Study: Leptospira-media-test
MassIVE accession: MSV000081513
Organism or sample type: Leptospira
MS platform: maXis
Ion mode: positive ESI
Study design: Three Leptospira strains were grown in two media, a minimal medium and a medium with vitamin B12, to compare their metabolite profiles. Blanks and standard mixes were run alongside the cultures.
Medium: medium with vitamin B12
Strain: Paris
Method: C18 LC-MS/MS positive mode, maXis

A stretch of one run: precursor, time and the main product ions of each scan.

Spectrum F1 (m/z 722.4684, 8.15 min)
311.3013 ; intensité 100
312.3015 ; intensité 28
133.0890 ; intensité 23
578.5366 ; intensité 19
719.4450 ; intensité 15
719.9518 ; intensité 11
177.1135 ; intensité 11
579.5419 ; intensité 9
89.0618 ; intensité 7
719.5224 ; intensité 6
720.4431 ; intensité 4
720.9407 ; intensité 4
437.2475 ; intensité 4
481.2725 ; intensité 4

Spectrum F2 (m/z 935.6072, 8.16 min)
935.6083 ; intensité 100
283.2689 ; intensité 8
284.2740 ; intensité 4
309.2859 ; intensité 2
311.2993 ; intensité 1
854.5232 ; intensité 1
933.5756 ; intensité 1
855.0443 ; intensité 1
932.5886 ; intensité 1
932.6622 ; intensité 1
133.0884 ; intensité 1
810.4664 ; intensité 1
934.0825 ; intensité 1

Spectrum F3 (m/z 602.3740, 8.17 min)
602.3740 ; intensité 100
309.2844 ; intensité 23
310.2869 ; intensité 6
311.2984 ; intensité 4
89.0618 ; intensité 3
599.4315 ; intensité 1
391.1963 ; intensité 1
135.1196 ; intensité 1
99.0446 ; intensité 1

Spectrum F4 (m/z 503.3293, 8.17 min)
503.3268 ; intensité 100
283.2676 ; intensité 52
419.0028 ; intensité 34
501.3142 ; intensité 31
501.8184 ; intensité 16
400.9904 ; intensité 15
284.2737 ; intensité 15
420.0017 ; intensité 11
500.3767 ; intensité 7
167.0619 ; intensité 7
420.9973 ; intensité 5
402.9687 ; intensité 5

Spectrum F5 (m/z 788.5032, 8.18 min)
788.4955 ; intensité 100
311.3000 ; intensité 59
312.3061 ; intensité 15
785.9879 ; intensité 11
785.4831 ; intensité 8
133.0871 ; intensité 6
786.4958 ; intensité 5
785.1694 ; intensité 5
89.0617 ; intensité 4
309.2833 ; intensité 4
177.1142 ; intensité 4
786.1482 ; intensité 4
700.9401 ; intensité 3
722.4545 ; intensité 3

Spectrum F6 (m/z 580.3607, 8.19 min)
580.3618 ; intensité 100
309.2863 ; intensité 19
310.2891 ; intensité 4
577.3499 ; intensité 2
578.3546 ; intensité 1
155.0735 ; intensité 1
177.1192 ; intensité 1
577.6944 ; intensité 1

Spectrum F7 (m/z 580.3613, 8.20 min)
580.3624 ; intensité 100
309.2848 ; intensité 19
310.2897 ; intensité 6
577.3578 ; intensité 3
311.2948 ; intensité 3
577.6920 ; intensité 2
393.2162 ; intensité 1
142.1256 ; intensité 1
89.0617 ; intensité 1

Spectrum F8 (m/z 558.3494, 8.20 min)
558.3484 ; intensité 100
309.2846 ; intensité 22
310.2894 ; intensité 5
311.3023 ; intensité 3
133.0887 ; intensité 2
89.0639 ; intensité 2
555.3484 ; intensité 1

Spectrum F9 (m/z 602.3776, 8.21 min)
602.3749 ; intensité 100
309.2858 ; intensité 36
310.2874 ; intensité 9
89.0628 ; intensité 3

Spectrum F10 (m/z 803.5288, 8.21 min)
803.5267 ; intensité 100
311.2994 ; intensité 8
283.2680 ; intensité 3
312.3058 ; intensité 3
744.4690 ; intensité 3
766.9941 ; intensité 2
744.9763 ; intensité 2
801.4844 ; intensité 2
309.2816 ; intensité 2
722.9493 ; intensité 1
783.4473 ; intensité 1
722.4637 ; intensité 1

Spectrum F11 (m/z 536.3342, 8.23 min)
536.3342 ; intensité 100
309.2859 ; intensité 25
310.2888 ; intensité 10
533.3211 ; intensité 3
99.0445 ; intensité 3
151.1174 ; intensité 2

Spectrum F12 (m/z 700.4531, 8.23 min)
311.2990 ; intensité 100
312.3035 ; intensité 18
697.9226 ; intensité 9
309.2860 ; intensité 8
698.4349 ; intensité 8
89.0625 ; intensité 7
133.0876 ; intensité 7
199.1339 ; intensité 6
697.4300 ; intensité 6
95.0876 ; intensité 3
177.1167 ; intensité 3
155.0733 ; intensité 3
243.1310 ; intensité 3
137.0716 ; intensité 3

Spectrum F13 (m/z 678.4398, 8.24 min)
311.3002 ; intensité 100
312.3018 ; intensité 18
675.4171 ; intensité 17
133.0882 ; intensité 12
309.2844 ; intensité 10
675.9146 ; intensité 7
89.0628 ; intensité 7
131.0751 ; intensité 6
676.4163 ; intensité 5
311.2482 ; intensité 4
184.0784 ; intensité 4
177.1161 ; intensité 4
675.4846 ; intensité 4

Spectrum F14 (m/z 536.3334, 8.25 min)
536.3336 ; intensité 100
309.2848 ; intensité 49
310.2862 ; intensité 10
533.3273 ; intensité 5
497.2890 ; intensité 5
363.1790 ; intensité 4
133.0882 ; intensité 4
311.2997 ; intensité 4
353.3113 ; intensité 3

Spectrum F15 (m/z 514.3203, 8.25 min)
514.3205 ; intensité 100
309.2860 ; intensité 60
310.2881 ; intensité 11
265.2572 ; intensité 6

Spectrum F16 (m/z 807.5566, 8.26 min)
807.5578 ; intensité 100
283.2682 ; intensité 4
284.2701 ; intensité 3
804.5291 ; intensité 2
805.5401 ; intensité 2
311.2986 ; intensité 2
133.0897 ; intensité 1
744.4688 ; intensité 1
312.3020 ; intensité 1
803.5150 ; intensité 1
309.2813 ; intensité 1
285.2747 ; intensité 1
722.4559 ; intensité 1
722.9608 ; intensité 1

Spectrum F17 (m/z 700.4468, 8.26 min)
700.4420 ; intensité 100
311.3010 ; intensité 63
659.3032 ; intensité 11
199.1363 ; intensité 11
312.3008 ; intensité 11
309.2856 ; intensité 9
133.0877 ; intensité 8
697.9330 ; intensité 7
697.4297 ; intensité 6
89.0609 ; intensité 5
283.2660 ; intensité 4
660.2963 ; intensité 4
87.0473 ; intensité 3
698.4286 ; intensité 3

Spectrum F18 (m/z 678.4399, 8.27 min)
311.3004 ; intensité 100
312.3026 ; intensité 30
133.0871 ; intensité 16
675.9252 ; intensité 15
675.4250 ; intensité 14
581.2481 ; intensité 11
637.3197 ; intensité 9
309.2824 ; intensité 8
155.0737 ; intensité 7
634.9116 ; intensité 6
184.0785 ; intensité 6
638.3239 ; intensité 6
676.4653 ; intensité 5

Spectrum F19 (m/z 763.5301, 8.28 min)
763.5305 ; intensité 100
311.3003 ; intensité 4
760.4705 ; intensité 4
761.5112 ; intensité 3
133.0894 ; intensité 2
283.2666 ; intensité 2
284.2730 ; intensité 1
309.2836 ; intensité 1
678.4254 ; intensité 1
700.4274 ; intensité 1
760.7998 ; intensité 1

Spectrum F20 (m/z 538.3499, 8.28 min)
538.3499 ; intensité 100
536.3333 ; intensité 31
309.2828 ; intensité 22
536.8365 ; intensité 15
310.2881 ; intensité 10
497.2947 ; intensité 4
133.0898 ; intensité 4
177.1127 ; intensité 3
535.3220 ; intensité 3
441.2301 ; intensité 3

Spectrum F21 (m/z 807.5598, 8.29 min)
807.5576 ; intensité 100
804.5296 ; intensité 4
309.2844 ; intensité 4
805.5370 ; intensité 4
283.2695 ; intensité 2
284.2715 ; intensité 2
803.5227 ; intensité 2
133.0886 ; intensité 1
310.2915 ; intensité 1
311.2985 ; intensité 1
722.9493 ; intensité 1
804.5960 ; intensité 1
806.0150 ; intensité 1

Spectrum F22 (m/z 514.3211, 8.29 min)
309.2859 ; intensité 100
514.3209 ; intensité 66
310.2935 ; intensité 30
133.0906 ; intensité 17
311.2949 ; intensité 10

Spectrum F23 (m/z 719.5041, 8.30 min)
719.5047 ; intensité 100
577.5294 ; intensité 14
716.4359 ; intensité 6
578.5314 ; intensité 5
311.2981 ; intensité 4
717.4908 ; intensité 3
716.7796 ; intensité 3
716.1029 ; intensité 2
717.1099 ; intensité 2
284.2737 ; intensité 2
133.0853 ; intensité 2
309.2812 ; intensité 2
579.5322 ; intensité 2
283.2673 ; intensité 1

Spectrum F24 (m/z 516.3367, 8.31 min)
516.3375 ; intensité 100
309.2850 ; intensité 43
514.3218 ; intensité 17
310.2859 ; intensité 12
514.8223 ; intensité 9

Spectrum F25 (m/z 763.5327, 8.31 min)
763.5314 ; intensité 100
309.2854 ; intensité 4
761.5148 ; intensité 4
760.4697 ; intensité 2
284.2722 ; intensité 2
311.3015 ; intensité 2
283.2669 ; intensité 2
133.0868 ; intensité 2
310.2862 ; intensité 2
760.7917 ; intensité 1

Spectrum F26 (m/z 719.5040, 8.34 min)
719.5028 ; intensité 100
577.5290 ; intensité 26
578.5353 ; intensité 10
716.4411 ; intensité 7
717.4836 ; intensité 7
716.7653 ; intensité 4
309.2831 ; intensité 4
283.2720 ; intensité 4
717.1022 ; intensité 4
579.5406 ; intensité 3
716.1030 ; intensité 2
339.2926 ; intensité 2
265.2602 ; intensité 2
239.2431 ; intensité 2

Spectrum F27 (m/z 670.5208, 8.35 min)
283.2679 ; intensité 100
284.2771 ; intensité 15
309.2870 ; intensité 13
311.2974 ; intensité 7
497.3924 ; intensité 6
199.1367 ; intensité 6
177.1157 ; intensité 5
285.2768 ; intensité 5
623.0328 ; intensité 5
668.4151 ; intensité 4

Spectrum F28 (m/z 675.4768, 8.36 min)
675.4758 ; intensité 100
673.4535 ; intensité 10
672.4136 ; intensité 10
309.2821 ; intensité 6
672.0837 ; intensité 5
311.2984 ; intensité 4
672.9435 ; intensité 4
672.7369 ; intensité 2
199.1358 ; intensité 2
673.0826 ; intensité 2
284.2686 ; intensité 2
437.2471 ; intensité 1

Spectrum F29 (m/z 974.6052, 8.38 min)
974.6045 ; intensité 100
309.2845 ; intensité 46
199.1368 ; intensité 24
972.0898 ; intensité 7
133.0889 ; intensité 7
89.0633 ; intensité 6
972.6273 ; intensité 6
310.2876 ; intensité 5
200.1386 ; intensité 5
177.1187 ; intensité 5
971.5986 ; intensité 5
311.2940 ; intensité 4
970.6263 ; intensité 3

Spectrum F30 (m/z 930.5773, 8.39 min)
930.5757 ; intensité 100
309.2850 ; intensité 34
199.1367 ; intensité 27
310.2847 ; intensité 10
133.0906 ; intensité 6
928.5748 ; intensité 5
200.1424 ; intensité 5
927.5399 ; intensité 4
928.0827 ; intensité 4
437.2380 ; intensité 3
525.2919 ; intensité 3
109.1037 ; intensité 3
701.4893 ; intensité 3

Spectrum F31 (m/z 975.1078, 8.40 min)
975.1063 ; intensité 100
309.2831 ; intensité 28
199.1374 ; intensité 21
133.0891 ; intensité 8
310.2880 ; intensité 7
311.3025 ; intensité 6
200.1400 ; intensité 5
886.5485 ; intensité 5
297.2893 ; intensité 5
909.0567 ; intensité 5
909.5813 ; intensité 4
972.0974 ; intensité 4
971.6013 ; intensité 4
87.0459 ; intensité 4

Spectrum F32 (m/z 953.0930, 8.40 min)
953.0919 ; intensité 100
309.2835 ; intensité 41
199.1368 ; intensité 25
310.2913 ; intensité 12
949.6307 ; intensité 9
950.6213 ; intensité 9
950.0985 ; intensité 7
133.0881 ; intensité 5
547.3140 ; intensité 4
931.0675 ; intensité 3
930.5765 ; intensité 3

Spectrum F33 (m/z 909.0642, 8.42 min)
909.0655 ; intensité 100
309.2846 ; intensité 38
199.1366 ; intensité 24
906.5853 ; intensité 9
310.2849 ; intensité 9
905.5688 ; intensité 8
133.0917 ; intensité 4
349.1942 ; intensité 4
906.0692 ; intensité 3
200.1412 ; intensité 3
311.3014 ; intensité 3

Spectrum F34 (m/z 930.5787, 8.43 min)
930.5747 ; intensité 100
309.2858 ; intensité 25
199.1364 ; intensité 20
928.0917 ; intensité 5
310.2891 ; intensité 5
928.6094 ; intensité 4
133.0893 ; intensité 4
297.2830 ; intensité 3
311.3044 ; intensité 3
887.0597 ; intensité 3
908.5693 ; intensité 3
864.5427 ; intensité 3
909.0521 ; intensité 3
927.5621 ; intensité 3

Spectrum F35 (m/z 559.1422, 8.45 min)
559.1401 ; intensité 100
223.0695 ; intensité 17
301.0632 ; intensité 15
357.0731 ; intensité 15
225.0584 ; intensité 15
224.0658 ; intensité 13
287.0136 ; intensité 12
286.0151 ; intensité 10
299.0675 ; intensité 9
358.0763 ; intensité 9
356.0778 ; intensité 7
300.0678 ; intensité 7
373.1119 ; intensité 5
227.0483 ; intensité 5

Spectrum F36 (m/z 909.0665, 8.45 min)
909.0599 ; intensité 100
309.2859 ; intensité 27
905.5933 ; intensité 21
199.1368 ; intensité 18
906.5856 ; intensité 15
906.0632 ; intensité 8
310.2850 ; intensité 7
283.2767 ; intensité 7
887.0501 ; intensité 5
177.1141 ; intensité 4

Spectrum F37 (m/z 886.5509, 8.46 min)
886.5489 ; intensité 100
309.2843 ; intensité 35
199.1370 ; intensité 22
133.0886 ; intensité 9
310.2870 ; intensité 8
884.0500 ; intensité 8
297.2874 ; intensité 5

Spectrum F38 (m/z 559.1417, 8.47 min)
559.1420 ; intensité 100
299.0723 ; intensité 10
357.0723 ; intensité 9
223.0706 ; intensité 8
227.0448 ; intensité 8
285.0139 ; intensité 7
301.0609 ; intensité 7
225.0672 ; intensité 6
287.0120 ; intensité 6
224.0681 ; intensité 6
356.0787 ; intensité 5
300.0667 ; intensité 5
355.0695 ; intensité 5
557.4116 ; intensité 4

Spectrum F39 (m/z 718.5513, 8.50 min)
577.5309 ; intensité 100
578.5320 ; intensité 39
579.5380 ; intensité 12
239.2411 ; intensité 6
313.2816 ; intensité 6
309.2857 ; intensité 6
282.2859 ; intensité 5
83.0872 ; intensité 4
265.2531 ; intensité 4
135.1210 ; intensité 4
95.0872 ; intensité 3
715.4752 ; intensité 3

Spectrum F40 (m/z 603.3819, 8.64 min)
603.3796 ; intensité 100
311.2982 ; intensité 19
312.2997 ; intensité 5
601.4384 ; intensité 4

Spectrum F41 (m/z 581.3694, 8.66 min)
581.3674 ; intensité 100
311.3013 ; intensité 15
579.3602 ; intensité 6
312.3063 ; intensité 4
89.0611 ; intensité 3
140.0747 ; intensité 2

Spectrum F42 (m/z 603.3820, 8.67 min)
603.3826 ; intensité 100
601.4393 ; intensité 18
311.3001 ; intensité 17
312.3036 ; intensité 8

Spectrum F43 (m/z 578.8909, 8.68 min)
311.3020 ; intensité 100
167.0579 ; intensité 24
475.0102 ; intensité 16
149.0449 ; intensité 16
239.0959 ; intensité 12

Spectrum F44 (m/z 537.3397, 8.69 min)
537.3417 ; intensité 100
311.3004 ; intensité 33
312.3029 ; intensité 8
535.3262 ; intensité 4

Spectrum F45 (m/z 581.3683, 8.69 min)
581.3693 ; intensité 100
311.2987 ; intensité 26
312.3018 ; intensité 7
579.3563 ; intensité 7
167.0622 ; intensité 5
149.0462 ; intensité 4
476.0114 ; intensité 4
419.0057 ; intensité 3

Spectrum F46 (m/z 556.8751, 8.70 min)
311.2999 ; intensité 100
312.3015 ; intensité 16

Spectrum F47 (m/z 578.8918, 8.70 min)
311.3005 ; intensité 100
312.3072 ; intensité 45

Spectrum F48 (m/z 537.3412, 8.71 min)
537.3407 ; intensité 100
311.3005 ; intensité 38
312.3037 ; intensité 10
133.0906 ; intensité 5
282.2821 ; intensité 2

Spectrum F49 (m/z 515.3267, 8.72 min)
515.3272 ; intensité 100
311.2987 ; intensité 42
513.3812 ; intensité 26
312.3052 ; intensité 12

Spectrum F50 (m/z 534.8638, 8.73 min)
311.3019 ; intensité 100
312.2982 ; intensité 23
282.2797 ; intensité 18

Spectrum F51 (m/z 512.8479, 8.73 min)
311.2995 ; intensité 100
312.3038 ; intensité 31
509.6006 ; intensité 20

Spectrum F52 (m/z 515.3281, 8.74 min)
515.3281 ; intensité 100
311.3000 ; intensité 59
513.3862 ; intensité 15
312.3051 ; intensité 12

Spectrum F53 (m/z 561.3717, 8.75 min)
561.3693 ; intensité 100
559.3525 ; intensité 33
311.2986 ; intensité 28
559.8627 ; intensité 19
312.3039 ; intensité 5

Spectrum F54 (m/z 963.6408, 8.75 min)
963.6375 ; intensité 100
312.3056 ; intensité 2
311.3027 ; intensité 2
309.2785 ; intensité 1
313.3128 ; intensité 1

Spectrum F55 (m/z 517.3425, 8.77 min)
517.3442 ; intensité 100
311.3018 ; intensité 35
515.3248 ; intensité 31
515.8307 ; intensité 16
133.0900 ; intensité 5
312.3050 ; intensité 4

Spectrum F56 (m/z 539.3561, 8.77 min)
539.3560 ; intensité 100
311.3006 ; intensité 20
537.3426 ; intensité 9
537.8475 ; intensité 8
312.2992 ; intensité 7

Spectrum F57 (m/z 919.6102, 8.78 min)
919.6082 ; intensité 100
311.2971 ; intensité 4
133.0860 ; intensité 2
312.3050 ; intensité 1
917.5265 ; intensité 1
283.2629 ; intensité 1

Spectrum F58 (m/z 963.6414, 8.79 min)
963.6381 ; intensité 100
311.2999 ; intensité 45
312.3027 ; intensité 14
177.1158 ; intensité 6
133.0885 ; intensité 4

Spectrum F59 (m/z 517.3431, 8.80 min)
517.3439 ; intensité 100
311.3003 ; intensité 23
515.3271 ; intensité 12
514.8289 ; intensité 5
515.8312 ; intensité 5

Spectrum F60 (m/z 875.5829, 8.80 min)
875.5841 ; intensité 100
311.2960 ; intensité 3
312.2990 ; intensité 3
873.5621 ; intensité 1

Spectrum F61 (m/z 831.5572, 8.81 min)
831.5566 ; intensité 100
311.3018 ; intensité 2
829.0424 ; intensité 1
309.2811 ; intensité 1

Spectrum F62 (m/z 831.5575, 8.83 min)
831.5548 ; intensité 100
311.2993 ; intensité 4
312.3002 ; intensité 3
829.0569 ; intensité 2
309.2853 ; intensité 2

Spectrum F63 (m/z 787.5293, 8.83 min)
787.5298 ; intensité 100

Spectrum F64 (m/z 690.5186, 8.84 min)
549.4973 ; intensité 100
550.5048 ; intensité 46
551.5053 ; intensité 13
552.5145 ; intensité 11
237.2203 ; intensité 8
313.2842 ; intensité 7
311.2630 ; intensité 7
135.1187 ; intensité 6
184.0758 ; intensité 5
549.4136 ; intensité 5

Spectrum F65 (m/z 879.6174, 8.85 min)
879.6141 ; intensité 100
876.5862 ; intensité 3
875.5914 ; intensité 3
311.2947 ; intensité 2
312.3036 ; intensité 2
877.5898 ; intensité 2
876.6849 ; intensité 1
313.3029 ; intensité 1
877.5326 ; intensité 1
309.2883 ; intensité 1
177.1183 ; intensité 1

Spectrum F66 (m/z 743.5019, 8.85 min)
743.5008 ; intensité 100
603.5427 ; intensité 39
604.5479 ; intensité 14
605.5574 ; intensité 7
265.2548 ; intensité 5
164.0125 ; intensité 4
308.2979 ; intensité 3
577.5200 ; intensité 3
741.5399 ; intensité 2

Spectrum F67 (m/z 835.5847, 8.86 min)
835.5881 ; intensité 100
832.5612 ; intensité 6
312.3003 ; intensité 3
311.2993 ; intensité 3
833.5626 ; intensité 2
831.5564 ; intensité 1
133.0864 ; intensité 1

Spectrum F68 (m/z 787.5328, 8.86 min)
787.5296 ; intensité 100
311.3005 ; intensité 43
312.3053 ; intensité 9
133.0876 ; intensité 5
184.0738 ; intensité 4

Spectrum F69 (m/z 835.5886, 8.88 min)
835.5876 ; intensité 100
312.3013 ; intensité 3
311.2996 ; intensité 3
832.5665 ; intensité 2
831.5533 ; intensité 1
833.5539 ; intensité 1
832.5105 ; intensité 1

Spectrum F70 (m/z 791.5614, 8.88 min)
791.5613 ; intensité 100
788.5310 ; intensité 5
311.2991 ; intensité 3
312.3044 ; intensité 2
787.5260 ; intensité 2
789.5303 ; intensité 1
313.3114 ; intensité 1

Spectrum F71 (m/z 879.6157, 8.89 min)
879.6158 ; intensité 100
876.5835 ; intensité 7
875.5762 ; intensité 4
311.2999 ; intensité 4
312.3026 ; intensité 4
877.5844 ; intensité 2

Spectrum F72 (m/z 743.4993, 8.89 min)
603.5430 ; intensité 100
311.3011 ; intensité 83
743.5023 ; intensité 63
604.5475 ; intensité 44
605.5597 ; intensité 14
265.2550 ; intensité 14
312.3068 ; intensité 13
740.5346 ; intensité 13
308.2938 ; intensité 12
339.2929 ; intensité 11
599.5237 ; intensité 9
164.0137 ; intensité 8
309.2904 ; intensité 6
741.5353 ; intensité 6

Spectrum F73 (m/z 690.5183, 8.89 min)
549.4953 ; intensité 100
550.4956 ; intensité 38
551.5035 ; intensité 11
552.5139 ; intensité 5
549.3942 ; intensité 5
416.0384 ; intensité 4
97.1042 ; intensité 4
475.0144 ; intensité 4

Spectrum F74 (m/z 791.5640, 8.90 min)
791.5615 ; intensité 100
312.3047 ; intensité 3
311.3043 ; intensité 3
788.5320 ; intensité 3
789.5325 ; intensité 2
133.0905 ; intensité 1

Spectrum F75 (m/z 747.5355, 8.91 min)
747.5342 ; intensité 100
603.5458 ; intensité 12
604.5508 ; intensité 6
605.5551 ; intensité 4
606.5671 ; intensité 2
744.5065 ; intensité 2
312.3050 ; intensité 2
311.2969 ; intensité 2
265.2578 ; intensité 1
135.1186 ; intensité 1
308.2975 ; intensité 1
577.5297 ; intensité 1
745.5438 ; intensité 1
247.2471 ; intensité 1

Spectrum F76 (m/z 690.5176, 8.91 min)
549.4954 ; intensité 100
550.5012 ; intensité 33
551.5134 ; intensité 16
135.1214 ; intensité 6
239.2392 ; intensité 6
282.2823 ; intensité 5
285.2451 ; intensité 5
237.2279 ; intensité 4

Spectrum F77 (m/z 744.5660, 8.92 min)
311.2999 ; intensité 100
603.5428 ; intensité 56
604.5494 ; intensité 30
312.3033 ; intensité 25
605.5576 ; intensité 10
265.2552 ; intensité 6
355.3253 ; intensité 4
247.2470 ; intensité 3
339.2943 ; intensité 3
89.0574 ; intensité 3
133.0892 ; intensité 3
606.5573 ; intensité 3
308.2993 ; intensité 3
97.1012 ; intensité 3

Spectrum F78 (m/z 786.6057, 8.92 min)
311.3005 ; intensité 100
312.3002 ; intensité 32
786.6126 ; intensité 15
133.0912 ; intensité 8

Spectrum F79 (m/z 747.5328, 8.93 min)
747.5333 ; intensité 100
603.5432 ; intensité 14
604.5460 ; intensité 8
605.5623 ; intensité 4
311.2991 ; intensité 2
744.4972 ; intensité 2
312.3044 ; intensité 2
606.5599 ; intensité 1
81.0709 ; intensité 1
121.1032 ; intensité 1
265.2521 ; intensité 1
339.2950 ; intensité 1
265.2221 ; intensité 1

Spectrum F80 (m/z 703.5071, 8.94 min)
703.5075 ; intensité 100
184.0761 ; intensité 13
700.4897 ; intensité 3
699.9856 ; intensité 2
701.4979 ; intensité 1
311.3044 ; intensité 1
312.3036 ; intensité 1
313.3002 ; intensité 1
700.9781 ; intensité 1
701.9344 ; intensité 1
309.2885 ; intensité 1

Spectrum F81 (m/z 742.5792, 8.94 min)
311.2996 ; intensité 100
603.5419 ; intensité 86
604.5492 ; intensité 36
312.3029 ; intensité 26
605.5563 ; intensité 19
742.5746 ; intensité 9
265.2549 ; intensité 7
725.5465 ; intensité 7
133.0872 ; intensité 6
308.2991 ; intensité 6
89.0630 ; intensité 5
164.0148 ; intensité 5

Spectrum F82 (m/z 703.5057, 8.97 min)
703.5071 ; intensité 100
184.0765 ; intensité 15
700.4800 ; intensité 7
699.9929 ; intensité 7
700.9963 ; intensité 6
701.4702 ; intensité 3
384.3327 ; intensité 3
699.4811 ; intensité 2

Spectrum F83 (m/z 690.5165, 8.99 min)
549.4957 ; intensité 100
550.5004 ; intensité 44
551.5071 ; intensité 20
239.2426 ; intensité 9
687.4579 ; intensité 7
265.2623 ; intensité 6
505.3442 ; intensité 6
679.4645 ; intensité 5
313.2792 ; intensité 5
117.0923 ; intensité 5
282.2793 ; intensité 5
447.2982 ; intensité 5

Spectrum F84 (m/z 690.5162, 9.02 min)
549.4957 ; intensité 100
550.4980 ; intensité 38
551.5061 ; intensité 29
123.1216 ; intensité 9
389.2571 ; intensité 8
239.2407 ; intensité 8
117.0937 ; intensité 7
313.2757 ; intensité 6
447.3031 ; intensité 6
505.3462 ; intensité 5
282.2859 ; intensité 5
563.3916 ; intensité 5

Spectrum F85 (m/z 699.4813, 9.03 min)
699.4850 ; intensité 100
384.3318 ; intensité 49
401.3521 ; intensité 17
184.0778 ; intensité 16
665.6138 ; intensité 13
385.3388 ; intensité 13
402.3584 ; intensité 10
666.5998 ; intensité 6

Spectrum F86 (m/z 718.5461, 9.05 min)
577.5272 ; intensité 100
578.5297 ; intensité 38
575.5129 ; intensité 33
576.5167 ; intensité 11
579.5356 ; intensité 10
239.2436 ; intensité 7
308.3006 ; intensité 6
339.2966 ; intensité 6
265.2594 ; intensité 6
282.2870 ; intensité 5
81.0722 ; intensité 4
109.1024 ; intensité 3
580.5484 ; intensité 3
111.1201 ; intensité 2

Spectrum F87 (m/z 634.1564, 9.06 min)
634.1602 ; intensité 100
357.0681 ; intensité 24
223.0685 ; intensité 15
373.1198 ; intensité 14
355.0698 ; intensité 11
356.0819 ; intensité 10

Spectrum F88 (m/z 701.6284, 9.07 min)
384.3317 ; intensité 100
401.3594 ; intensité 43
665.6068 ; intensité 31
385.3365 ; intensité 30
666.6083 ; intensité 15
402.3639 ; intensité 12
355.3027 ; intensité 9
699.4817 ; intensité 7
184.0752 ; intensité 5
386.3423 ; intensité 5
699.9942 ; intensité 5
367.3072 ; intensité 4
667.6111 ; intensité 4
131.0880 ; intensité 3

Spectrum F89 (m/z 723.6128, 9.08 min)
723.6097 ; intensité 100
579.5264 ; intensité 3
578.5366 ; intensité 2
580.5488 ; intensité 1
577.5270 ; intensité 1

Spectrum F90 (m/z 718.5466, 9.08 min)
577.5258 ; intensité 100
575.5146 ; intensité 44
578.5295 ; intensité 38
576.5105 ; intensité 13
579.5314 ; intensité 10
265.2578 ; intensité 9
239.2402 ; intensité 7
308.3022 ; intensité 4
282.2809 ; intensité 4
123.1157 ; intensité 4
384.3261 ; intensité 4
247.2427 ; intensité 3
280.2628 ; intensité 3
135.1187 ; intensité 3

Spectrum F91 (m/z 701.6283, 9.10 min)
384.3316 ; intensité 100
401.3590 ; intensité 44
665.6062 ; intensité 31
385.3347 ; intensité 26
666.6078 ; intensité 16
355.3054 ; intensité 12
402.3617 ; intensité 11
184.0764 ; intensité 6
105.0711 ; intensité 5
667.6112 ; intensité 4
386.3384 ; intensité 4
367.3032 ; intensité 4
699.4881 ; intensité 4
131.0868 ; intensité 3
